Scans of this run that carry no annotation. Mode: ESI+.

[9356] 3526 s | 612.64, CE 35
| m/z | height |
| :--- | :--- |
| 184.05 | 171 |
| 236.02 | 274 |
| 240.21 | 458 |
| 273.47 | 229 |
| 334.31 | 244 |
| 364.62 | 718 |
| 402.84 | 552 |
| 406.18 | 186 |
| 414.26 | 171 |
| 419.26 | 289 |
| 423.33 | 127 |
| 433.36 | 200 |
| 437.00 | 230 |
| 440.03 | 156 |
| 441.28 | 186 |
| 450.58 | 366 |
| 451.89 | 423 |
| 476.14 | 230 |
| 509.98 | 186 |
| 514.43 | 839 |
| 515.37 | 214 |
| 517.58 | 171 |
| 520.40 | 531 |
| 548.16 | 161 |
| 549.01 | 244 |
| 551.24 | 190 |
| 555.54 | 433 |
| 558.35 | 185 |
| 568.38 | 418 |
| 569.07 | 573 |
| 576.28 | 559 |
| 577.17 | 446 |
| 579.21 | 404 |
| 581.74 | 697 |
| 593.88 | 999 |
| 594.66 | 276 |

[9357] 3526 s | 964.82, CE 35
| m/z | height |
| :--- | :--- |
| 308.10 | 269 |
| 584.18 | 101 |
| 707.72 | 182 |
| 767.14 | 223 |
| 797.98 | 110 |
| 802.19 | 345 |
| 828.45 | 93 |
| 852.53 | 61 |
| 885.34 | 197 |
| 918.48 | 111 |
| 946.17 | 999 |

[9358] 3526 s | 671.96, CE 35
| m/z | height |
| :--- | :--- |
| 385.12 | 173 |
| 386.25 | 48 |
| 415.27 | 21 |
| 420.22 | 34 |
| 432.28 | 65 |
| 464.54 | 21 |
| 499.45 | 31 |
| 506.14 | 65 |
| 548.30 | 56 |
| 549.26 | 69 |
| 550.26 | 999 |
| 551.19 | 346 |
| 555.41 | 26 |
| 583.15 | 48 |
| 584.93 | 31 |
| 585.67 | 21 |
| 602.50 | 56 |
| 609.64 | 58 |
| 625.54 | 70 |
| 627.35 | 91 |
| 628.54 | 81 |
| 643.34 | 28 |
| 653.30 | 244 |
| 654.53 | 91 |

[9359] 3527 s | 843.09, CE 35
| m/z | height |
| :--- | :--- |
| 383.97 | 281 |
| 439.27 | 518 |
| 498.86 | 505 |
| 511.34 | 165 |
| 550.34 | 594 |
| 565.05 | 139 |
| 611.07 | 244 |
| 629.36 | 165 |
| 662.73 | 720 |
| 670.02 | 191 |
| 691.13 | 660 |
| 721.13 | 281 |
| 744.37 | 307 |
| 745.12 | 215 |
| 761.35 | 519 |
| 762.93 | 530 |
| 788.39 | 243 |
| 794.40 | 243 |
| 806.33 | 129 |
| 824.55 | 999 |

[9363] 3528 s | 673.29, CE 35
| m/z | height |
| :--- | :--- |
| 385.15 | 69 |
| 387.13 | 23 |
| 550.26 | 999 |
| 587.24 | 36 |
| 629.29 | 36 |
| 655.44 | 44 |

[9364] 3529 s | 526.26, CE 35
| m/z | height |
| :--- | :--- |
| 162.06 | 32 |
| 232.34 | 52 |
| 255.17 | 114 |
| 260.00 | 59 |
| 272.99 | 72 |
| 282.01 | 52 |
| 285.47 | 46 |
| 290.89 | 136 |
| 301.14 | 223 |
| 310.73 | 35 |
| 328.99 | 999 |
| 345.78 | 74 |
| 346.93 | 754 |
| 365.02 | 40 |
| 394.32 | 43 |
| 402.15 | 28 |
| 403.33 | 34 |
| 404.23 | 114 |
| 405.96 | 51 |
| 418.26 | 43 |
| 436.20 | 34 |
| 441.96 | 95 |
| 454.79 | 31 |
| 462.82 | 58 |
| 470.08 | 60 |
| 482.44 | 140 |
| 483.09 | 57 |
| 490.33 | 73 |
| 494.28 | 34 |
| 497.77 | 28 |
| 500.38 | 54 |
| 508.16 | 647 |
| 509.27 | 63 |
| 513.93 | 133 |
| 524.05 | 80 |

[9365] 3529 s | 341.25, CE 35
| m/z | height |
| :--- | :--- |
| 307.13 | 44 |
| 325.30 | 999 |

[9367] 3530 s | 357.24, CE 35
| m/z | height |
| :--- | :--- |
| 245.35 | 42 |
| 316.03 | 30 |
| 321.11 | 116 |
| 339.17 | 999 |

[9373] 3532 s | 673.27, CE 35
| m/z | height |
| :--- | :--- |
| 299.22 | 27 |
| 385.19 | 82 |
| 387.21 | 25 |
| 434.25 | 27 |
| 506.24 | 21 |
| 550.18 | 999 |
| 551.19 | 25 |
| 587.26 | 42 |
| 629.31 | 36 |
| 655.30 | 58 |

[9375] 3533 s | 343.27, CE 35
| m/z | height |
| :--- | :--- |
| 307.21 | 74 |
| 325.27 | 999 |

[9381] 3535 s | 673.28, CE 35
| m/z | height |
| :--- | :--- |
| 299.21 | 30 |
| 385.23 | 84 |
| 387.21 | 35 |
| 550.20 | 999 |
| 587.34 | 40 |
| 629.24 | 44 |
| 655.09 | 47 |

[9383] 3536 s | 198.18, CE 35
| m/z | height |
| :--- | :--- |
| 66.84 | 205 |
| 68.92 | 363 |
| 70.96 | 175 |
| 71.87 | 184 |
| 78.84 | 215 |
| 80.92 | 488 |
| 82.82 | 959 |
| 83.97 | 52 |
| 85.05 | 111 |
| 85.93 | 142 |
| 90.88 | 47 |
| 92.90 | 378 |
| 94.91 | 430 |
| 95.96 | 49 |
| 96.97 | 999 |
| 99.98 | 255 |
| 106.98 | 526 |
| 108.96 | 89 |
| 110.15 | 100 |
| 110.92 | 284 |
| 113.99 | 305 |
| 120.98 | 427 |
| 123.04 | 107 |
| 124.06 | 59 |
| 124.94 | 169 |
| 128.00 | 327 |
| 135.09 | 204 |
| 138.03 | 64 |
| 138.90 | 108 |
| 142.03 | 120 |
| 151.93 | 159 |
| 156.01 | 137 |
| 162.99 | 116 |
| 170.06 | 135 |
| 180.02 | 406 |
| 180.95 | 63 |

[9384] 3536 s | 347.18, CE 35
| m/z | height |
| :--- | :--- |
| 147.18 | 24 |
| 179.08 | 26 |
| 182.98 | 22 |
| 189.10 | 22 |
| 227.04 | 28 |
| 270.24 | 34 |
| 271.01 | 32 |
| 273.02 | 28 |
| 274.25 | 21 |
| 285.11 | 40 |
| 301.10 | 322 |
| 302.14 | 29 |
| 303.24 | 27 |
| 311.07 | 92 |
| 319.18 | 42 |
| 326.73 | 23 |
| 328.51 | 190 |
| 329.12 | 999 |
| 330.12 | 29 |
| 332.46 | 25 |
| 338.34 | 47 |

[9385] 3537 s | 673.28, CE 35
| m/z | height |
| :--- | :--- |
| 385.27 | 28 |
| 386.21 | 51 |
| 388.22 | 36 |
| 423.34 | 35 |
| 434.46 | 27 |
| 435.26 | 30 |
| 507.30 | 32 |
| 550.34 | 421 |
| 551.22 | 999 |
| 552.15 | 22 |
| 553.27 | 31 |
| 587.75 | 31 |
| 588.38 | 44 |
| 629.26 | 27 |
| 630.27 | 68 |
| 653.33 | 32 |
| 656.34 | 86 |

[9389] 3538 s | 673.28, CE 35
| m/z | height |
| :--- | :--- |
| 385.22 | 67 |
| 434.25 | 40 |
| 550.19 | 999 |
| 551.19 | 27 |
| 587.25 | 37 |
| 629.27 | 41 |
| 655.35 | 30 |

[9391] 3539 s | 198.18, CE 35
| m/z | height |
| :--- | :--- |
| 66.89 | 184 |
| 68.89 | 362 |
| 69.84 | 90 |
| 70.88 | 111 |
| 71.95 | 178 |
| 78.91 | 201 |
| 80.88 | 470 |
| 81.96 | 64 |
| 82.92 | 882 |
| 84.93 | 93 |
| 85.92 | 194 |
| 92.83 | 447 |
| 94.94 | 423 |
| 95.99 | 122 |
| 96.96 | 999 |
| 99.93 | 281 |
| 105.98 | 71 |
| 106.97 | 558 |
| 108.96 | 130 |
| 110.07 | 105 |
| 110.97 | 290 |
| 113.96 | 321 |
| 120.97 | 596 |
| 123.90 | 92 |
| 124.92 | 229 |
| 125.97 | 67 |
| 128.06 | 309 |
| 134.94 | 293 |
| 139.02 | 90 |
| 142.08 | 122 |
| 151.94 | 175 |
| 156.16 | 109 |
| 163.10 | 250 |
| 170.17 | 126 |
| 180.01 | 370 |
| 181.10 | 124 |

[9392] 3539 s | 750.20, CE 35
| m/z | height |
| :--- | :--- |
| 215.29 | 162 |
| 263.33 | 303 |
| 301.80 | 498 |
| 407.13 | 195 |
| 448.18 | 152 |
| 451.36 | 96 |
| 511.26 | 241 |
| 513.52 | 141 |
| 548.69 | 163 |
| 572.03 | 141 |
| 595.40 | 323 |
| 601.73 | 682 |
| 635.98 | 202 |
| 641.62 | 331 |
| 651.01 | 490 |
| 652.18 | 231 |
| 659.37 | 690 |
| 687.22 | 388 |
| 689.88 | 252 |
| 700.22 | 464 |
| 705.29 | 932 |
| 706.26 | 465 |
| 708.93 | 398 |
| 711.07 | 221 |
| 713.74 | 540 |
| 721.75 | 220 |
| 731.35 | 999 |
| 732.35 | 433 |

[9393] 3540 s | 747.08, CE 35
| m/z | height |
| :--- | :--- |
| 263.23 | 56 |
| 334.25 | 106 |
| 389.12 | 230 |
| 412.22 | 213 |
| 460.12 | 106 |
| 474.41 | 120 |
| 495.87 | 65 |
| 523.30 | 92 |
| 529.56 | 48 |
| 559.27 | 52 |
| 560.20 | 106 |
| 573.56 | 66 |
| 587.78 | 56 |
| 599.06 | 282 |
| 604.93 | 66 |
| 614.02 | 106 |
| 622.10 | 75 |
| 623.38 | 170 |
| 642.12 | 69 |
| 643.20 | 114 |
| 648.57 | 317 |
| 653.23 | 79 |
| 654.03 | 74 |
| 658.16 | 488 |
| 670.26 | 202 |
| 702.14 | 52 |
| 709.21 | 61 |
| 710.54 | 244 |
| 711.34 | 75 |
| 714.42 | 999 |
| 715.28 | 463 |
| 728.30 | 250 |
| 729.34 | 825 |
| 730.58 | 98 |
| 732.06 | 280 |
| 747.42 | 115 |

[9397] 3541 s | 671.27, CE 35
| m/z | height |
| :--- | :--- |
| 299.15 | 28 |
| 385.26 | 88 |
| 387.16 | 40 |
| 422.23 | 27 |
| 434.11 | 32 |
| 550.19 | 999 |
| 551.16 | 22 |
| 587.21 | 38 |
| 629.35 | 37 |
| 637.26 | 21 |
| 655.16 | 46 |

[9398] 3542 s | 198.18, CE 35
| m/z | height |
| :--- | :--- |
| 66.86 | 139 |
| 68.90 | 605 |
| 69.95 | 50 |
| 70.90 | 119 |
| 71.87 | 183 |
| 78.94 | 144 |
| 80.85 | 475 |
| 82.91 | 917 |
| 84.84 | 96 |
| 85.88 | 177 |
| 90.71 | 56 |
| 92.97 | 376 |
| 94.86 | 567 |
| 95.89 | 45 |
| 96.89 | 999 |
| 99.91 | 369 |
| 106.91 | 601 |
| 108.94 | 159 |
| 110.11 | 77 |
| 110.98 | 307 |
| 114.04 | 327 |
| 120.95 | 493 |
| 124.13 | 63 |
| 125.04 | 126 |
| 128.04 | 303 |
| 135.08 | 162 |
| 138.01 | 92 |
| 139.07 | 130 |
| 142.11 | 97 |
| 152.04 | 166 |
| 154.11 | 77 |
| 156.10 | 170 |
| 163.15 | 134 |
| 170.14 | 109 |
| 180.12 | 356 |
| 181.16 | 125 |

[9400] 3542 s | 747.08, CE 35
| m/z | height |
| :--- | :--- |
| 277.09 | 117 |
| 279.15 | 140 |
| 312.02 | 47 |
| 335.22 | 95 |
| 357.31 | 61 |
| 478.95 | 192 |
| 484.19 | 148 |
| 565.58 | 69 |
| 567.21 | 148 |
| 594.21 | 112 |
| 596.87 | 152 |
| 605.74 | 139 |
| 608.56 | 103 |
| 610.15 | 351 |
| 613.37 | 90 |
| 615.86 | 209 |
| 621.41 | 60 |
| 623.33 | 69 |
| 624.38 | 232 |
| 629.21 | 237 |
| 637.40 | 42 |
| 648.22 | 170 |
| 649.38 | 60 |
| 665.04 | 112 |
| 666.06 | 60 |
| 670.19 | 289 |
| 671.03 | 183 |
| 701.13 | 50 |
| 702.13 | 237 |
| 703.22 | 166 |
| 713.01 | 162 |
| 714.40 | 240 |
| 715.12 | 69 |
| 719.60 | 99 |
| 728.24 | 999 |
| 729.63 | 585 |

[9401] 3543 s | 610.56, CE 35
| m/z | height |
| :--- | :--- |
| 258.34 | 184 |
| 267.08 | 72 |
| 295.06 | 48 |
| 330.73 | 37 |
| 344.48 | 51 |
| 354.95 | 114 |
| 370.88 | 26 |
| 386.75 | 65 |
| 407.37 | 26 |
| 440.24 | 203 |
| 479.17 | 73 |
| 489.15 | 40 |
| 503.14 | 48 |
| 510.00 | 72 |
| 512.36 | 107 |
| 529.32 | 69 |
| 535.79 | 232 |
| 537.95 | 44 |
| 546.86 | 124 |
| 564.21 | 290 |
| 567.06 | 86 |
| 572.51 | 83 |
| 573.83 | 145 |
| 575.18 | 117 |
| 580.34 | 145 |
| 589.93 | 65 |
| 592.26 | 999 |
| 593.26 | 238 |
| 593.87 | 40 |

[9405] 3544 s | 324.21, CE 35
| m/z | height |
| :--- | :--- |
| 211.98 | 31 |
| 268.10 | 999 |
| 277.91 | 56 |
| 305.92 | 33 |

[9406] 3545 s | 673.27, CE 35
| m/z | height |
| :--- | :--- |
| 299.25 | 21 |
| 385.25 | 49 |
| 422.26 | 29 |
| 434.19 | 29 |
| 506.71 | 36 |
| 550.28 | 999 |
| 551.31 | 60 |
| 552.28 | 32 |
| 587.26 | 24 |
| 589.57 | 24 |
| 655.26 | 59 |
| 663.66 | 20 |

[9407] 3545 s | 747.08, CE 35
| m/z | height |
| :--- | :--- |
| 303.22 | 70 |
| 385.23 | 75 |
| 387.09 | 235 |
| 443.16 | 217 |
| 445.09 | 106 |
| 474.46 | 104 |
| 504.41 | 96 |
| 513.04 | 64 |
| 523.00 | 261 |
| 548.99 | 64 |
| 583.04 | 54 |
| 584.25 | 64 |
| 598.52 | 147 |
| 608.09 | 137 |
| 609.88 | 130 |
| 613.03 | 54 |
| 623.24 | 421 |
| 624.38 | 476 |
| 643.30 | 125 |
| 646.15 | 280 |
| 648.35 | 167 |
| 658.22 | 213 |
| 670.02 | 278 |
| 670.89 | 233 |
| 674.46 | 94 |
| 686.28 | 147 |
| 693.32 | 173 |
| 702.10 | 111 |
| 707.94 | 59 |
| 711.32 | 540 |
| 714.25 | 892 |
| 715.25 | 999 |
| 719.47 | 540 |
| 726.51 | 115 |
| 728.17 | 526 |
| 729.78 | 457 |

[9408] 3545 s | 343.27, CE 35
| m/z | height |
| :--- | :--- |
| 297.10 | 25 |
| 307.24 | 46 |
| 325.22 | 999 |
| 333.95 | 36 |

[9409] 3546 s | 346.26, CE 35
| m/z | height |
| :--- | :--- |
| 108.92 | 43 |
| 136.85 | 44 |
| 140.95 | 36 |
| 152.24 | 54 |
| 154.84 | 180 |
| 163.06 | 31 |
| 166.14 | 32 |
| 171.14 | 37 |
| 172.92 | 999 |
| 174.94 | 32 |
| 193.18 | 46 |
| 194.96 | 89 |
| 212.97 | 176 |
| 213.76 | 35 |
| 230.05 | 35 |
| 235.22 | 49 |
| 246.50 | 40 |
| 250.22 | 31 |
| 253.17 | 32 |
| 256.78 | 86 |
| 264.21 | 92 |
| 270.17 | 50 |
| 275.20 | 307 |
| 278.76 | 44 |
| 282.79 | 31 |
| 286.47 | 32 |
| 293.10 | 345 |
| 297.06 | 175 |
| 299.83 | 69 |
| 300.99 | 92 |
| 305.01 | 100 |
| 310.23 | 218 |
| 311.16 | 764 |
| 318.35 | 63 |
| 328.09 | 800 |
| 329.13 | 200 |

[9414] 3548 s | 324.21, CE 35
| m/z | height |
| :--- | :--- |
| 212.01 | 39 |
| 268.12 | 999 |
| 278.04 | 32 |

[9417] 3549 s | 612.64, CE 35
| m/z | height |
| :--- | :--- |
| 218.20 | 192 |
| 263.17 | 88 |
| 269.06 | 93 |
| 352.42 | 373 |
| 355.99 | 84 |
| 370.94 | 120 |
| 391.91 | 84 |
| 402.02 | 57 |
| 407.09 | 74 |
| 428.41 | 143 |
| 432.22 | 43 |
| 453.14 | 38 |
| 459.74 | 98 |
| 468.13 | 51 |
| 489.29 | 111 |
| 497.28 | 69 |
| 523.33 | 65 |
| 524.20 | 78 |
| 549.09 | 243 |
| 555.46 | 128 |
| 559.68 | 88 |
| 563.29 | 38 |
| 568.36 | 84 |
| 584.28 | 87 |
| 590.97 | 337 |
| 594.30 | 999 |
| 594.97 | 484 |
| 598.80 | 56 |
| 603.55 | 378 |

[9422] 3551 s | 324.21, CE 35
| m/z | height |
| :--- | :--- |
| 212.01 | 38 |
| 268.14 | 999 |
| 278.04 | 32 |
| 305.89 | 28 |

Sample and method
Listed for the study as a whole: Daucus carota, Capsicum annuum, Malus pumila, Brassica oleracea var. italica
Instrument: LTQ-FT (Thermo Fisher Scientific)
Sample: organism: Brassica rapa var. pekinensis; tissue: shoot; isolate: KDRI2022_SE62_KP005
Study: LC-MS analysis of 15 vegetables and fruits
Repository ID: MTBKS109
